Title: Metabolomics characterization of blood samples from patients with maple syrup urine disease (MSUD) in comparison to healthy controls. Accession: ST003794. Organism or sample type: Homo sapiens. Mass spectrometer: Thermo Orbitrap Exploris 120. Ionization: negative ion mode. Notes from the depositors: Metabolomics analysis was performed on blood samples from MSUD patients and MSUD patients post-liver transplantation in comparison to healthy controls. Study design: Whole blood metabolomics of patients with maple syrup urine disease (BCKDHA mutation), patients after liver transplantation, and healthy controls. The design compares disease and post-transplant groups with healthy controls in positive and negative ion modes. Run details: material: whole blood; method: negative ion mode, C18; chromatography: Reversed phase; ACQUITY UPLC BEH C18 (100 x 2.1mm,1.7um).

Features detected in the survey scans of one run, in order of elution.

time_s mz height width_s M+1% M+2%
376 195.7997 8.3e5 18 - -
376 464.2776 7.3e5 2 - -
376 507.2722 6.4e5 5 - -
376 342.7331 4.9e5 5 - -
376 546.2830 4.8e5 4 - -
376 443.3008 4.4e5 3 - -
376 199.7935 4.2e5 14 - -
376 386.2368 3.9e5 4 - -
376 199.7956 3.0e5 4 - -
376 104.9528 2.5e6 37 - -
376 243.1963 2.0e6 3 - -
376 219.8913 1.7e6 12 - -
376 434.2668 1.3e6 2 - -
376 374.2465 1.1e6 2 25 -
376 216.9336 6.1e5 11 - -
376 621.3035 6.0e5 5 57 -
376 129.0184 2.8e5 5 - -
377 463.2933 2.5e6 3 20 -
377 293.1792 2.2e6 4 15 -
377 299.2590 1.8e6 3 - -
377 840.5308 1.2e6 4 60 48
377 134.8963 8.5e5 7 - -
377 850.5593 8.2e5 6 56 23
377 393.1714 6.1e5 6 - -
377 338.2697 6.0e5 2 - -
377 404.2472 3.9e5 3 - -
377 441.1008 3.4e5 4 - -
377 401.2655 3.2e5 2 - -
377 590.3451 2.9e5 4 - -
377 337.1842 1.0e6 5 - -
377 287.2228 6.0e5 7 - -
377 369.7520 3.0e5 15 - -
378 383.1425 3.4e6 4 24 39
378 410.1613 1.3e6 4 22 -
378 422.2674 1.2e6 3 - -
378 719.5345 1.0e6 6 39 -
378 659.5124 7.9e5 5 - -
378 297.2068 4.9e5 5 - -
378 399.1162 4.6e5 4 - -
378 814.5152 1.1e6 12 56 -
378 510.2359 8.2e5 2 - -
378 824.5439 8.2e5 6 - -
378 209.0943 6.1e5 9 - -
378 255.2328 5.7e5 6 - -
378 218.9648 2.9e5 18 - -
379 269.2122 1.9e6 5 19 -
379 709.5051 1.3e6 6 51 41
379 536.2514 1.1e6 3 56 39
379 745.5531 7.9e5 9 36 -
379 735.5203 7.6e5 5 - -
379 736.5236 6.4e5 6 - -
379 563.2710 5.2e5 2 - -
379 824.4573 3.8e5 6 - -
379 397.3067 3.7e5 3 - -
379 522.2826 1.7e6 5 23 -
379 183.0125 8.8e5 11 - -
379 371.1894 5.2e5 6 - -
379 822.4583 4.5e5 7 - -
379 173.0812 3.3e5 65 - -
379 84.9444 2.9e5 4 - -
380 714.5070 2.1e6 5 39 -
380 295.2276 1.9e6 3 - -
380 281.2483 1.1e6 7 - -
380 158.8620 5.5e5 8 - -
380 293.1885 5.4e5 2 - -
380 142.9280 4.0e5 9 - -
380 301.2170 3.8e5 2 - -
380 134.9235 1.4e6 10 - -
380 115.9437 8.4e5 11 - -
380 342.2647 7.6e5 2 - -
380 134.8875 5.9e5 2 - -
380 337.2050 4.2e5 4 - -
380 496.2671 4.0e5 2 - -
381 738.4842 2.9e6 8 47 36
381 283.2277 1.4e6 3 - -
381 118.9256 8.0e5 4 - -
381 483.2717 7.9e5 5 - -
381 776.5364 6.4e5 6 - -
381 540.3298 3.5e6 3 26 -
381 363.2094 2.4e6 2 - -
381 151.8732 2.4e6 6 - -
381 748.5127 1.7e6 7 47 -
381 571.2882 1.6e6 5 27 -
381 549.3127 1.1e6 2 31 -
381 688.4916 7.6e5 8 53 -
381 199.8581 7.3e5 34 - -
381 490.0709 6.4e5 2 - -
381 504.2703 5.1e5 4 - -
381 712.4684 4.7e5 5 - -
381 685.5286 3.5e5 8 - -
381 737.5221 3.3e5 8 - -
381 170.8473 2.9e5 3 - -
382 494.2411 3.3e6 3 28 24
382 597.3036 2.6e6 6 36 -
382 388.2522 2.1e6 5 24 -
382 791.5181 1.6e6 9 - -
382 340.2852 1.5e6 3 - -
382 521.2601 1.4e6 3 - -
382 197.7540 1.3e6 8 - -
382 195.7583 1.1e6 21 - -
382 403.2807 9.1e5 3 - -
382 593.3391 5.0e5 4 - -
382 564.3661 4.3e5 2 - -
382 566.3454 3.2e6 4 32 -
382 397.1579 2.2e6 5 24 37
382 466.2933 5.4e5 5 - -
382 562.3499 3.6e5 3 - -
382 396.0922 3.2e6 2 - -
382 329.1862 3.0e6 2 - -
382 398.0889 1.7e6 2 - -
382 356.2803 1.5e6 3 - -
382 122.8932 1.4e6 2 - -
382 583.3358 1.3e6 4 22 -
382 434.0659 1.1e6 2 - -
382 424.1770 1.1e6 5 - -
382 432.0689 1.1e6 2 - -
382 331.1832 1.1e6 2 - -
382 159.8592 1.1e6 4 - -
382 199.7512 7.2e5 21 - -
383 169.8627 2.6e6 2 - -
383 197.7575 1.5e6 20 - -
383 171.8598 1.3e6 2 - -
383 407.1868 6.5e5 7 - -
383 722.4972 4.3e5 5 - -
383 406.2628 3.5e6 5 24 -
383 360.2387 2.8e6 3 - -
383 335.2169 2.4e6 3 - -
383 303.2327 2.0e6 2 - -
383 251.2378 1.8e6 2 - -
383 800.5436 1.4e6 5 43 -
383 367.2633 1.2e6 2 - -
383 792.5183 1.1e6 9 57 -
383 253.2172 7.2e5 6 - -
383 360.2672 5.7e5 3 - -
383 394.2184 5.6e5 5 - -
383 378.2776 5.3e5 2 - -
383 303.0948 3.6e5 29 - -
383 742.5359 3.6e5 4 - -
384 117.9276 3.3e6 14 - -
384 450.2983 2.6e6 3 29 -
384 358.2419 2.2e6 3 34 -
384 790.5150 1.8e6 7 - -
384 329.2483 7.9e5 3 - -
384 768.5313 7.6e5 16 33 -
384 365.2459 7.2e5 3 - -
384 367.2308 5.6e5 6 - -
384 883.5336 4.3e5 18 - -
384 467.2928 4.0e5 2 - -
384 718.5385 3.5e5 2 - -
384 315.2537 3.3e5 5 - -
384 159.9782 3.7e6 17 - -
384 114.9330 1.5e6 18 - -
384 118.9259 8.3e5 10 - -
384 384.2575 6.3e5 2 - -
384 160.9346 5.7e5 3 - -
384 207.0505 4.6e5 43 - -
384 740.5223 4.4e5 8 - -
384 180.8412 4.2e5 12 - -
384 72.9420 3.7e5 3 - -
384 866.5462 3.3e5 6 - -
384 414.0582 3.1e5 2 - -
385 267.2328 7.3e5 2 - -
385 778.5586 4.9e5 17 - -
385 115.9236 4.0e5 10 - -
385 103.0390 3.6e5 8 - -
385 324.7622 3.0e5 2 - -
385 321.2199 2.0e6 3 - -
385 138.8891 1.2e6 12 - -
385 326.7593 5.9e5 13 - -
385 867.5495 3.8e5 3 - -
385 279.2326 3.6e5 3 - -
385 316.2410 3.2e5 2 - -
386 139.0061 1.6e6 29 - -
386 159.0109 1.5e6 18 - -
386 136.8618 1.0e6 9 - -
386 538.2671 9.1e5 3 - -
386 353.2153 8.4e5 7 - -
386 239.2377 5.5e5 3 - -
386 621.3328 5.3e5 3 - -
386 348.2388 4.8e5 3 - -
386 115.9146 4.4e5 15 - -
386 162.8009 4.0e5 17 - -
386 147.0289 3.6e5 10 - -
386 827.5632 2.8e5 6 - -
386 158.9667 7.9e5 2 - -
386 311.2590 7.0e5 2 - -
386 197.7961 5.6e5 4 - -
386 841.5335 4.7e5 5 - -
386 144.0657 3.3e5 8 - -
386 369.2393 3.1e5 8 - -
387 577.3438 3.6e6 2 53 33
387 604.3625 1.8e6 2 35 -
387 134.9212 1.5e6 11 - -
387 325.2745 1.4e6 5 - -
387 100.9249 1.4e6 16 - -
387 551.3282 1.2e6 2 43 42
387 98.9381 1.1e6 13 - -
387 136.8979 8.9e5 12 - -
387 158.9360 8.6e5 12 - -
387 773.5327 6.3e5 10 - -
